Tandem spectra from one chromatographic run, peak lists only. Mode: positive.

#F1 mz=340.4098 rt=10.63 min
(80.932,34)
(115.131,30)
(128.108,32)
(157.047,33)
(184.898,33)
(227.030,36)
(234.228,34)
(243.141,28)
(253.223,35)
(286.127,28)
(329.160,29)
(338.112,35)
(338.344,100)

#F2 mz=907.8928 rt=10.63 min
(158.966,8)
(226.952,22)
(362.928,10)
(430.909,7)
(465.370,100)
(466.375,46)
(466.531,22)
(467.374,5)
(485.360,5)
(494.551,6)
(498.901,5)
(560.517,8)
(566.892,7)
(702.855,5)

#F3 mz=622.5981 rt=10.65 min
(129.984,45)
(135.095,43)
(142.941,67)
(202.164,41)
(226.952,100)
(254.276,41)
(341.378,52)
(353.047,44)
(448.173,43)
(508.274,46)
(537.300,45)
(589.392,59)
(620.411,55)
(622.601,53)

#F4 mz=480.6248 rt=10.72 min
(127.143,18)
(164.067,24)
(166.084,25)
(206.073,17)
(235.216,17)
(263.123,25)
(268.303,20)
(345.039,19)
(404.731,20)
(411.227,20)
(428.314,17)
(441.299,100)
(442.301,46)
(476.328,20)

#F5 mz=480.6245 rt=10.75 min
(163.110,17)
(182.896,23)
(226.954,18)
(227.138,19)
(242.282,21)
(243.296,20)
(257.296,17)
(348.185,27)
(415.240,18)
(441.301,100)
(442.301,59)
(443.308,18)
(444.108,22)
(478.474,21)

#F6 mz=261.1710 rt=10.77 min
(123.044,90)
(159.943,67)
(161.108,88)
(190.982,75)
(224.128,100)
(230.860,79)
(259.080,60)
(259.289,81)

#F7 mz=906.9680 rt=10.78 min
(158.964,10)
(226.950,100)
(231.111,10)
(362.930,21)
(374.341,11)
(430.911,23)
(449.278,11)
(566.892,10)
(586.850,11)
(635.886,10)
(702.856,10)
(821.629,11)
(839.177,12)
(904.584,15)

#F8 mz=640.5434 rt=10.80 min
(135.056,70)
(226.952,95)
(233.109,49)
(269.956,53)
(272.197,66)
(301.179,98)
(362.928,65)
(372.165,54)
(439.157,72)
(496.468,65)
(550.712,51)
(637.378,49)
(637.410,49)
(638.488,100)

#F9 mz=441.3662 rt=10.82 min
(158.960,11)
(165.093,12)
(207.129,11)
(226.953,13)
(273.074,11)
(302.992,11)
(371.187,20)
(372.168,21)
(388.370,13)
(417.267,15)
(421.419,13)
(438.502,100)
(439.273,12)
(439.509,71)

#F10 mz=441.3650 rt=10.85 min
(186.074,7)
(262.900,8)
(305.164,8)
(308.902,9)
(363.295,12)
(370.802,9)
(372.195,8)
(393.919,7)
(399.321,8)
(403.351,9)
(438.504,100)
(439.244,9)
(439.457,9)
(439.506,72)

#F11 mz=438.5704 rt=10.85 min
(142.858,58)
(161.138,76)
(165.022,58)
(201.144,55)
(226.946,59)
(242.940,72)
(254.000,55)
(264.921,56)
(281.902,76)
(323.123,55)
(372.166,100)
(373.167,55)
(420.749,80)
(436.325,76)

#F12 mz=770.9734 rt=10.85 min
(137.064,12)
(139.038,14)
(158.964,25)
(226.949,100)
(230.032,13)
(430.912,34)
(431.901,11)
(498.897,29)
(566.894,13)
(634.887,12)
(756.567,13)
(767.517,12)
(767.620,14)
(768.572,11)

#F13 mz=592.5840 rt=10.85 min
(128.142,67)
(142.938,56)
(149.158,53)
(346.790,64)
(358.762,58)
(420.888,56)
(442.357,57)
(511.286,73)
(512.293,57)
(551.330,60)
(586.492,61)
(589.448,100)
(590.398,81)
(590.445,64)

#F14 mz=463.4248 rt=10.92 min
(57.896,34)
(158.964,68)
(191.202,42)
(226.949,100)
(228.911,37)
(260.142,33)
(317.152,41)
(319.061,55)
(324.864,33)
(352.796,63)
(377.219,45)
(420.321,35)
(428.222,39)
(460.218,34)

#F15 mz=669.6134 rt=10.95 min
(158.958,38)
(189.103,47)
(214.150,41)
(226.950,100)
(245.100,55)
(311.306,70)
(413.239,42)
(430.900,42)
(498.894,42)
(537.920,37)
(606.494,49)
(640.431,48)
(650.492,61)
(667.483,61)

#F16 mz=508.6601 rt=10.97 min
(158.964,100)
(226.950,79)
(228.057,49)
(228.232,49)
(239.242,51)
(242.283,53)
(266.277,49)
(306.893,44)
(348.683,45)
(440.151,52)
(443.296,48)
(465.366,48)
(467.286,53)
(506.473,60)

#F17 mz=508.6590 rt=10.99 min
(115.076,52)
(135.057,66)
(225.875,59)
(226.956,93)
(242.274,54)
(256.262,62)
(305.290,61)
(339.337,53)
(396.674,68)
(439.156,83)
(441.299,100)
(466.365,80)
(505.073,54)
(506.481,54)

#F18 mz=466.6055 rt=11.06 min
(97.069,31)
(138.101,40)
(144.062,32)
(184.887,32)
(226.952,100)
(239.145,44)
(242.279,31)
(243.287,34)
(341.154,32)
(385.185,40)
(424.443,45)
(463.284,40)
(463.391,32)
(464.280,37)

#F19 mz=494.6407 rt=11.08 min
(158.964,28)
(185.202,15)
(226.951,100)
(242.280,19)
(250.225,18)
(269.335,18)
(294.938,17)
(385.017,18)
(421.661,16)
(424.892,16)
(430.914,18)
(455.313,28)
(491.286,18)
(492.547,18)

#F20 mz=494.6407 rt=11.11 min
(115.899,11)
(158.962,21)
(226.949,100)
(270.311,27)
(294.938,11)
(362.925,23)
(392.747,12)
(427.184,12)
(453.779,16)
(455.310,45)
(456.320,25)
(477.546,11)
(492.290,13)
(492.549,46)

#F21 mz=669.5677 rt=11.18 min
(226.954,85)
(236.949,47)
(362.929,56)
(363.930,69)
(430.915,100)
(498.902,54)
(666.430,80)
(666.654,45)
(666.986,54)
(667.020,61)
(667.412,64)
(667.490,46)
(667.551,44)
(667.600,47)

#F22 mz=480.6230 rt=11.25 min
(148.978,44)
(240.270,51)
(243.941,50)
(256.260,42)
(265.125,69)
(270.234,42)
(389.260,46)
(413.272,48)
(415.318,47)
(439.282,45)
(439.357,49)
(441.294,100)
(441.383,43)
(478.829,49)

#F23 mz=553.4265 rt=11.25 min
(188.078,7)
(216.929,7)
(226.947,8)
(284.294,10)
(441.230,7)
(497.279,100)
(498.279,52)
(508.546,13)
(509.550,8)
(540.338,7)
(550.628,45)
(551.359,26)
(551.493,16)
(551.627,23)

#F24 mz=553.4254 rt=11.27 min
(441.218,8)
(497.280,100)
(498.282,26)
(499.284,7)
(550.628,9)
(551.351,5)
(551.501,3)
(551.635,9)

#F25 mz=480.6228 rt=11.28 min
(184.885,55)
(228.232,56)
(260.782,61)
(345.277,84)
(364.926,58)
(412.966,64)
(413.188,56)
(415.302,69)
(441.299,100)
(443.317,56)
(447.273,64)
(459.238,62)
(477.371,62)
(478.307,59)

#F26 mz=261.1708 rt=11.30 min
(101.001,38)
(163.988,43)
(185.126,44)
(188.989,56)
(204.079,46)
(232.169,38)
(243.170,38)
(251.826,44)
(259.027,46)
(259.079,49)
(259.120,100)
(259.162,47)

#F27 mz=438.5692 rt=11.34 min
(99.115,46)
(112.047,53)
(133.084,54)
(214.247,73)
(237.932,58)
(242.287,68)
(252.879,47)
(301.211,55)
(308.840,48)
(352.163,100)
(353.119,48)
(371.160,49)
(436.289,50)
(436.347,51)

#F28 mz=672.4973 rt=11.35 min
(142.939,64)
(226.951,15)
(227.952,23)
(232.909,28)
(336.922,17)
(362.924,18)
(401.939,10)
(459.387,10)
(634.403,15)
(669.465,100)
(669.644,13)
(669.962,100)
(670.467,44)
(670.532,13)

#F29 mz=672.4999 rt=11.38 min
(142.936,20)
(164.923,10)
(165.099,9)
(232.901,17)
(280.261,8)
(321.159,8)
(362.932,8)
(373.168,9)
(430.931,8)
(640.460,8)
(669.464,100)
(669.966,50)
(670.470,29)
(670.974,10)

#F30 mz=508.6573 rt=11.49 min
(108.085,52)
(157.060,56)
(158.959,56)
(226.958,62)
(256.297,68)
(316.809,56)
(349.267,60)
(356.888,62)
(363.248,54)
(389.269,54)
(437.225,54)
(453.787,75)
(470.324,54)
(506.554,100)

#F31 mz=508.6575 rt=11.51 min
(142.946,41)
(171.986,44)
(226.952,63)
(256.299,68)
(257.275,100)
(271.013,44)
(271.321,39)
(304.894,41)
(306.893,41)
(366.417,41)
(371.156,39)
(441.330,64)
(444.088,39)
(505.243,55)

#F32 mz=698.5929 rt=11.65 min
(142.937,13)
(158.965,22)
(218.106,14)
(226.950,100)
(294.943,20)
(316.323,15)
(362.931,29)
(429.335,30)
(430.914,52)
(498.889,14)
(565.304,23)
(566.886,39)
(667.463,19)
(696.655,39)

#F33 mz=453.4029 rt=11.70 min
(137.130,7)
(142.937,7)
(187.037,100)
(187.977,7)
(188.038,11)
(189.041,7)
(218.109,7)
(271.325,7)
(304.897,7)
(314.108,8)
(320.860,7)
(435.292,8)
(435.462,7)
(451.294,7)

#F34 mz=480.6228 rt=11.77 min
(123.099,58)
(127.039,68)
(128.081,71)
(155.148,71)
(158.961,67)
(197.976,53)
(226.950,57)
(256.262,96)
(270.321,100)
(281.897,62)
(413.047,56)
(440.331,56)
(478.294,57)
(478.381,62)

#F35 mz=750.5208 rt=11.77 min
(226.946,7)
(236.146,8)
(362.948,7)
(430.921,10)
(475.366,8)
(522.585,9)
(709.382,100)
(710.392,28)
(711.378,27)
(712.385,15)
(747.841,8)
(748.552,8)
(748.622,10)
(750.515,19)

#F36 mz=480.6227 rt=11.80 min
(217.968,50)
(256.296,59)
(273.016,73)
(280.125,58)
(366.673,50)
(408.168,58)
(416.342,72)
(420.359,54)
(433.302,59)
(441.299,59)
(442.293,100)
(477.790,63)
(478.394,49)
(478.543,64)

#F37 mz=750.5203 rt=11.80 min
(197.081,5)
(398.269,4)
(430.919,5)
(682.451,5)
(693.353,5)
(709.379,100)
(710.385,46)
(711.379,42)
(712.389,14)
(746.840,7)
(747.555,7)
(747.859,6)
(748.446,6)
(750.517,7)

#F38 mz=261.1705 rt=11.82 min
(73.902,64)
(92.048,56)
(146.868,73)
(153.188,85)
(190.985,78)
(219.142,62)
(242.875,52)
(245.060,79)
(257.147,58)
(258.140,53)
(259.077,66)
(259.110,51)
(259.145,53)
(259.286,100)

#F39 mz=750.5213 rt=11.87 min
(693.347,3)
(709.378,100)
(710.383,50)
(711.379,43)
(712.383,18)
(713.380,4)

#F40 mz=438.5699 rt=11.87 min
(158.966,83)
(214.217,67)
(214.252,89)
(215.258,78)
(242.242,69)
(242.280,63)
(270.338,100)
(338.125,74)
(349.263,78)
(357.203,89)
(395.390,70)
(419.371,76)
(422.429,80)
(436.982,76)

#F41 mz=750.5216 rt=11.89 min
(693.347,4)
(709.382,100)
(710.385,51)
(711.379,48)
(712.383,19)
(713.384,6)

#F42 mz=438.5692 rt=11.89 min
(158.969,65)
(200.208,59)
(217.105,60)
(226.953,63)
(249.181,52)
(273.101,55)
(303.114,59)
(331.056,63)
(363.046,55)
(369.203,55)
(371.164,100)
(372.163,51)
(432.900,64)
(436.274,55)

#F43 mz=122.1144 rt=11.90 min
(96.086,35)
(103.955,87)
(104.104,41)
(105.952,46)
(106.068,100)
(107.074,39)
(108.068,52)

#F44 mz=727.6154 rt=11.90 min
(158.965,20)
(177.105,17)
(226.952,16)
(262.248,16)
(378.922,16)
(396.305,16)
(660.434,31)
(661.420,21)
(662.453,23)
(664.446,17)
(685.437,100)
(686.437,75)
(687.428,18)
(709.587,17)

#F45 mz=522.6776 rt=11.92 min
(270.071,28)
(270.316,100)
(271.315,34)
(282.284,25)
(362.410,26)
(402.087,29)
(453.161,26)
(502.532,26)
(515.277,26)
(520.542,76)
(520.582,87)

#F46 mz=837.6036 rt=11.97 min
(158.964,68)
(226.950,100)
(362.921,39)
(430.914,62)
(566.889,64)
(581.233,42)
(583.247,74)
(584.252,28)
(637.437,33)
(702.853,44)
(770.924,32)
(834.294,36)
(835.438,42)
(835.609,31)

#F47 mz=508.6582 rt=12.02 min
(142.065,26)
(221.180,32)
(226.950,22)
(234.090,33)
(264.262,25)
(268.289,24)
(284.331,25)
(374.916,27)
(439.151,100)
(447.270,24)
(464.525,25)
(469.324,22)
(505.314,31)
(506.562,38)

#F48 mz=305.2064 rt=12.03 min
(111.118,25)
(112.071,28)
(131.115,35)
(173.895,28)
(174.134,37)
(235.129,38)
(247.137,29)
(261.180,27)
(283.074,24)
(289.123,26)
(303.151,100)
(303.193,25)
(305.208,93)

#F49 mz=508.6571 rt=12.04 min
(156.074,69)
(226.951,68)
(232.085,65)
(243.947,61)
(256.262,64)
(256.295,86)
(296.327,100)
(371.160,67)
(373.185,63)
(439.151,81)
(505.324,71)
(505.419,74)
(506.529,64)
(506.545,83)

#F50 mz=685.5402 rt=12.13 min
(158.964,23)
(165.160,24)
(242.925,23)
(411.315,24)
(429.091,26)
(541.696,27)
(618.415,28)
(620.423,33)
(621.469,23)
(634.873,24)
(642.326,24)
(683.432,100)
(683.887,22)
(683.975,24)

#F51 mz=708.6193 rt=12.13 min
(383.140,12)
(439.206,50)
(440.207,23)
(495.266,100)
(496.266,46)
(551.330,48)
(552.336,25)
(607.393,13)
(608.401,12)
(644.430,11)
(663.453,98)
(664.456,44)
(665.456,12)
(705.477,15)

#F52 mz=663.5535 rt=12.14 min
(142.937,36)
(158.960,48)
(249.145,43)
(258.307,44)
(262.173,31)
(362.926,56)
(396.218,32)
(430.919,30)
(438.222,55)
(439.200,100)
(495.265,38)
(496.269,49)
(551.333,33)
(661.515,39)

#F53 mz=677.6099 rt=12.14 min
(239.125,21)
(265.979,22)
(435.286,29)
(439.202,28)
(472.898,34)
(495.272,71)
(496.270,41)
(552.337,33)
(590.474,36)
(607.384,34)
(608.403,32)
(663.453,100)
(664.456,28)
(675.443,26)

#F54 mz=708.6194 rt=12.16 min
(226.956,6)
(439.203,26)
(440.208,7)
(495.268,100)
(496.269,42)
(497.276,6)
(551.330,50)
(552.331,19)
(553.331,7)
(607.391,15)
(608.396,15)
(663.455,62)
(664.459,32)
(665.460,8)

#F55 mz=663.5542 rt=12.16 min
(226.950,73)
(362.931,54)
(383.142,50)
(396.221,36)
(430.913,30)
(439.203,100)
(440.215,37)
(495.268,61)
(496.270,78)
(551.331,37)
(552.326,34)
(607.396,37)
(621.439,31)
(661.434,40)

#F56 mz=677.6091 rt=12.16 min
(226.953,19)
(435.279,38)
(439.202,44)
(440.208,19)
(495.266,100)
(496.266,41)
(551.328,36)
(552.334,20)
(590.471,43)
(591.479,18)
(607.389,25)
(663.456,87)
(664.456,44)
(675.462,21)

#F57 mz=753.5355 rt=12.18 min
(507.828,7)
(685.435,100)
(686.437,44)
(687.446,10)
(693.353,7)
(694.343,6)
(695.345,9)
(696.365,6)
(709.378,69)
(710.379,35)
(711.383,60)
(712.381,34)
(749.485,8)
(751.584,8)

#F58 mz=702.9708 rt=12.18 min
(158.965,21)
(226.951,56)
(362.925,35)
(430.913,54)
(439.205,26)
(495.266,100)
(498.904,15)
(551.332,63)
(566.892,22)
(607.391,17)
(637.414,19)
(663.453,88)
(699.491,19)
(701.406,42)

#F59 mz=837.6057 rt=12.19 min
(173.077,100)
(175.122,16)
(176.124,16)
(177.135,21)
(226.952,58)
(362.924,13)
(430.923,15)
(566.891,29)
(583.255,19)
(584.271,13)
(685.435,13)
(702.862,21)
(767.473,12)
(770.860,13)

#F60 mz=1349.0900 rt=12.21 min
(226.949,16)
(517.782,5)
(575.165,5)
(629.477,5)
(634.861,5)
(642.455,5)
(647.160,5)
(685.432,100)
(685.543,5)
(686.439,39)
(687.435,13)
(688.446,5)
(713.542,6)
(732.463,6)

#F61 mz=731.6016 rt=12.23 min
(226.951,4)
(430.918,8)
(495.272,7)
(664.455,7)
(665.455,5)
(685.431,11)
(686.438,100)
(687.442,94)
(688.444,33)
(689.449,6)
(727.467,6)
(727.519,5)
(728.013,9)
(728.481,8)

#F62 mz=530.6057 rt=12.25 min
(158.965,68)
(226.951,100)
(233.132,21)
(241.189,22)
(243.942,22)
(254.296,28)
(265.960,25)
(362.929,26)
(396.941,25)
(446.892,22)
(467.318,21)
(477.974,22)
(527.354,23)
(528.543,55)

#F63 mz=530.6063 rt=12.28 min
(79.108,56)
(142.937,53)
(158.965,92)
(184.888,52)
(226.951,100)
(268.957,50)
(293.181,39)
(304.929,42)
(362.924,41)
(398.186,50)
(481.867,42)
(491.433,50)
(521.872,40)
(528.552,47)

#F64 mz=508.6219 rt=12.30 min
(256.262,100)
(257.271,53)
(284.297,98)
(285.299,66)
(287.312,27)
(302.314,30)
(312.323,44)
(332.670,30)
(340.362,46)
(351.671,26)
(371.168,53)
(437.252,32)
(506.467,29)
(506.567,29)

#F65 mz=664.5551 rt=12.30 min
(158.968,70)
(210.232,42)
(226.948,50)
(362.929,76)
(396.218,46)
(420.217,40)
(430.919,52)
(495.266,76)
(496.287,44)
(594.455,48)
(661.446,42)
(662.444,100)
(662.529,50)
(662.755,95)

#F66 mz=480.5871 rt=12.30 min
(209.036,75)
(217.103,70)
(226.950,100)
(228.234,70)
(255.236,65)
(270.313,68)
(335.157,68)
(343.121,67)
(419.177,71)
(424.355,65)
(438.346,65)
(442.376,73)
(445.390,92)
(477.497,84)

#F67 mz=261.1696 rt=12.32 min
(163.095,100)
(246.146,80)
(259.028,70)
(259.118,54)

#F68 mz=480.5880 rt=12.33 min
(132.101,60)
(166.054,62)
(181.085,64)
(214.221,51)
(226.950,51)
(228.237,100)
(240.274,55)
(270.317,55)
(283.221,53)
(441.304,77)
(461.280,49)
(468.497,55)
(477.386,52)
(478.540,70)

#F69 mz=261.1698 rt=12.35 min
(125.126,46)
(164.109,51)
(188.986,54)
(221.109,44)
(224.147,56)
(231.885,57)
(242.870,47)
(244.869,45)
(248.127,46)
(258.279,44)
(259.111,100)
(259.174,31)
(259.280,45)

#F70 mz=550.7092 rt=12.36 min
(122.095,6)
(256.258,9)
(282.316,11)
(283.024,7)
(460.387,7)
(464.527,10)
(481.762,6)
(492.559,7)
(508.545,100)
(508.609,6)
(509.550,36)
(547.346,8)
(547.488,10)
(548.614,7)

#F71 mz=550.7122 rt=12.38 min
(188.983,9)
(226.968,8)
(254.280,9)
(256.265,9)
(278.288,6)
(464.512,7)
(465.525,7)
(492.563,7)
(503.287,6)
(508.543,100)
(509.494,6)
(509.548,26)
(512.337,7)
(547.893,9)

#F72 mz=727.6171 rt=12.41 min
(146.114,4)
(158.967,4)
(189.142,4)
(226.956,4)
(317.922,4)
(530.521,5)
(685.435,100)
(686.016,4)
(686.438,53)
(687.443,16)
(723.581,4)
(724.604,7)
(725.608,4)
(727.610,4)

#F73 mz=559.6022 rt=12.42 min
(142.939,100)
(162.110,30)
(174.940,33)
(188.915,30)
(226.953,36)
(362.933,37)
(491.158,34)
(496.426,33)
(516.511,50)
(529.106,38)
(538.435,34)
(556.441,36)
(556.557,31)
(557.442,73)

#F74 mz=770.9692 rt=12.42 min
(158.963,13)
(173.082,13)
(226.950,100)
(227.950,19)
(243.934,12)
(263.124,16)
(362.924,24)
(430.913,46)
(498.901,30)
(540.371,12)
(566.886,22)
(634.883,15)
(635.453,11)
(688.512,16)

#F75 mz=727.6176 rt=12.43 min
(158.966,5)
(162.075,5)
(226.951,8)
(249.913,6)
(270.018,4)
(284.845,5)
(657.369,5)
(663.576,5)
(664.456,8)
(685.435,100)
(685.969,5)
(686.440,26)
(687.444,17)
(725.415,5)

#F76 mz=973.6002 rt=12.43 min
(226.952,100)
(362.929,34)
(430.915,18)
(466.536,53)
(494.560,39)
(495.572,17)
(496.573,15)
(581.234,16)
(634.867,17)
(702.860,19)
(837.475,42)
(838.472,36)
(839.485,28)
(927.449,23)

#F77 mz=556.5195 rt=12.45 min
(158.964,10)
(219.119,12)
(230.116,10)
(256.270,9)
(362.933,9)
(489.198,8)
(508.543,100)
(509.546,76)
(510.552,16)
(521.284,8)
(553.385,10)
(553.885,11)
(554.388,10)
(554.589,22)

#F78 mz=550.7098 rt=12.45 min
(201.012,5)
(256.264,7)
(270.242,5)
(282.307,6)
(284.293,6)
(298.272,8)
(348.985,7)
(355.379,6)
(479.026,7)
(482.276,6)
(508.547,100)
(509.548,33)
(542.256,6)
(548.608,7)

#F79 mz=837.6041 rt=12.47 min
(158.963,37)
(173.079,20)
(226.951,100)
(270.984,16)
(294.938,18)
(330.029,14)
(362.924,14)
(430.913,26)
(431.915,14)
(566.890,37)
(581.247,19)
(582.239,24)
(583.256,20)
(702.867,27)

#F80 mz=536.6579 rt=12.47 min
(129.989,95)
(184.845,51)
(199.002,52)
(226.946,67)
(256.256,56)
(271.275,51)
(282.282,100)
(284.290,59)
(336.931,99)
(469.789,52)
(492.552,71)
(492.663,55)
(533.322,60)
(534.555,73)

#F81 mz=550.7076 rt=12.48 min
(171.064,9)
(230.139,8)
(270.310,8)
(276.956,8)
(282.315,8)
(285.294,9)
(307.181,8)
(326.307,8)
(346.020,8)
(414.982,12)
(508.545,100)
(509.547,46)
(548.231,8)
(548.464,11)

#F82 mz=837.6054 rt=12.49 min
(226.952,100)
(362.924,39)
(430.914,38)
(494.565,16)
(566.894,38)
(581.242,16)
(583.257,59)
(584.257,16)
(585.257,15)
(632.432,16)
(634.983,12)
(702.867,28)
(704.870,14)
(835.558,13)

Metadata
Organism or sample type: Cyanobacteria
MS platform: maXis
Preparation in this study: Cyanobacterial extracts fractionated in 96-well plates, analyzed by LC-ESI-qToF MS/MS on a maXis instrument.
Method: LC-ESI-qToF MS/MS, maXis
Project: Cyanobacteria
